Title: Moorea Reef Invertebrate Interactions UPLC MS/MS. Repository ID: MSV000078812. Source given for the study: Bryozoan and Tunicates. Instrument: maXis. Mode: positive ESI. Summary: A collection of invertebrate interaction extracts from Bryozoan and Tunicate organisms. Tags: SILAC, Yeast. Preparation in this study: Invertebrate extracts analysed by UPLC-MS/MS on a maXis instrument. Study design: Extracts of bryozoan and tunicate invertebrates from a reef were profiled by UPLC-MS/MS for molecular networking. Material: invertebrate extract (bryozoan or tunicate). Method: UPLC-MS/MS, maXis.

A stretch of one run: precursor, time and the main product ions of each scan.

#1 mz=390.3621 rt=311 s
207.1743 20
240.9381 21
277.9157 21
284.2933 46
309.9052 23
328.3199 48
328.3827 23
329.3262 100
329.8990 25
390.3569 98

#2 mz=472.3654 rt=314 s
242.0727 20
322.8673 19
323.2105 23
328.3152 19
337.1932 20
344.8734 24
358.7996 25
386.8606 27
394.8468 19
472.3598 100

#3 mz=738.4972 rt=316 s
165.0902 9
303.1157 7
320.0434 7
325.2522 9
437.1921 100
437.4608 7
438.1951 25
439.2025 13
486.4467 8
624.9949 8

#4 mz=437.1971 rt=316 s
54.0567 7
153.0318 6
159.0465 6
303.1203 27
324.2806 8
329.3174 8
358.0320 6
398.8849 10
429.2258 6
437.1947 100

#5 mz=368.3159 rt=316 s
123.0127 28
155.0659 28
165.0647 27
191.0378 41
215.0902 29
250.9194 36
254.0323 31
266.9261 29
289.0676 31
368.3127 100

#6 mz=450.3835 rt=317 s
110.9863 15
149.0597 15
203.8502 16
229.1962 15
238.2510 24
282.1968 18
300.2888 100
301.2934 22
388.3398 24
422.3882 15

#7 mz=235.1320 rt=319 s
95.0851 36
132.9355 36
140.9790 38
150.9680 36
168.9770 40
180.0608 37
191.9734 36
198.9267 100
216.9404 55
227.9781 40

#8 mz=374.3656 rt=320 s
159.0762 30
212.0088 29
225.9014 31
259.8940 30
312.3268 100
313.3258 34
318.8816 37
354.3376 60
354.8792 39
374.3630 53

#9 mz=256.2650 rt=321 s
102.0886 19
107.0839 32
149.0133 19
155.9188 18
199.9153 21
217.9418 18
228.2303 20
234.9392 51
237.9407 31
256.2632 100

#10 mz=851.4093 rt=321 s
255.0441 17
280.9981 15
285.2081 20
437.1917 100
438.1938 54
440.1810 14
557.2911 15
591.2620 13
770.0636 14
807.9848 14

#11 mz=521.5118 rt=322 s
120.9653 46
184.0719 74
364.1698 47
386.4699 92
404.4815 46
413.2488 46
475.2988 57
479.2143 100
482.3756 53
498.9894 59

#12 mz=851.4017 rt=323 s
323.2108 16
331.1935 14
356.2389 16
436.7788 15
437.1919 100
438.3474 14
571.9044 18
652.1799 14
669.1473 16
744.1086 16

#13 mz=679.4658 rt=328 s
185.1243 14
402.3004 12
437.1946 31
438.1877 11
469.2863 13
471.8492 13
526.3089 14
544.9929 11
553.0928 13
679.4592 100

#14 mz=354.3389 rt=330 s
106.0881 31
150.0204 27
237.1440 35
242.9093 37
247.0247 30
263.9126 30
272.9157 29
336.3295 27
344.8776 29
354.3340 100

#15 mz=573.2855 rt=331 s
142.9413 80
157.0960 54
158.0772 48
211.9861 49
398.8412 51
410.1254 64
430.5124 45
437.1886 100
437.2197 47
573.2869 72

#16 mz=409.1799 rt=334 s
115.9820 80
142.1717 80
246.9775 100
297.0104 72
318.9162 66
334.8588 96
347.1637 71
350.8683 66
359.8705 80
363.2288 67

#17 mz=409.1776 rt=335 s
123.0414 28
129.1019 26
258.1093 25
281.8259 29
292.9012 27
332.0707 26
341.2428 28
352.8736 37
365.9330 25
409.1761 100

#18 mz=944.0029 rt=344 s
104.1041 59
185.0726 77
352.3264 72
421.2275 89
468.3126 97
488.3388 72
526.4133 90
530.1803 66
566.7689 100
850.5491 64

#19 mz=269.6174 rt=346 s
135.0800 86
136.9308 87
154.9407 75
160.0464 77
165.9961 42
169.1087 39
192.9553 100
194.9142 42
210.9683 40
228.9779 58

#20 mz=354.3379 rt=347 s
106.0863 35
136.9278 21
140.1420 21
166.0628 22
194.9094 21
206.9973 19
226.9044 18
338.3434 43
352.3140 33
354.3347 100

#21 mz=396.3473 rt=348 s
134.9384 13
165.0546 13
205.0135 15
238.9210 14
242.9251 14
259.0692 13
331.1801 14
336.3249 22
337.3358 15
396.3424 100

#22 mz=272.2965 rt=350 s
107.0882 47
117.1438 45
136.9306 100
157.9698 42
187.0235 86
190.9581 43
194.9837 41
233.0758 52
248.9322 47
270.3128 48

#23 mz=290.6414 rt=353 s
104.1074 35
107.0861 41
149.0111 41
180.9576 32
184.0709 100
210.9671 46
240.1027 37
249.1819 29
249.2209 28
268.9022 30

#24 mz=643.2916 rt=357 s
283.0167 96
338.2929 38
339.1391 34
360.2478 36
386.2741 58
463.2131 100
479.2264 38
487.5436 34
516.3494 39
643.2877 58

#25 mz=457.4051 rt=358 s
116.0736 83
158.0800 78
184.0675 75
185.0835 61
247.9318 51
272.8793 48
311.9292 50
313.2711 100
398.3242 77
444.3432 51

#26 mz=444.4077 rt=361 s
113.0874 31
132.1009 41
300.2832 26
316.9061 25
338.3370 79
339.3448 31
382.3700 100
384.3622 32
441.3824 32
442.3881 31

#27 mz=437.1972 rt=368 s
119.0871 15
165.0289 15
168.1686 15
204.1200 15
266.2826 100
267.2860 19
284.2931 25
295.0396 14
303.0812 14
335.8364 16

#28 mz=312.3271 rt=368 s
104.1083 43
150.0886 47
183.0706 37
200.0627 40
201.0767 36
202.2166 39
212.9225 42
221.9168 40
290.8999 38
312.3253 100

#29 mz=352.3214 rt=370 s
106.0845 50
136.0866 54
163.1131 46
194.9142 45
213.8813 55
270.9281 50
290.9101 47
296.2845 72
336.3225 100
338.3498 85

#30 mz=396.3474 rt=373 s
132.1023 3
134.0594 4
158.0523 4
226.0036 4
244.0546 4
252.9398 4
337.8368 3
338.3394 20
343.1990 4
396.3420 100
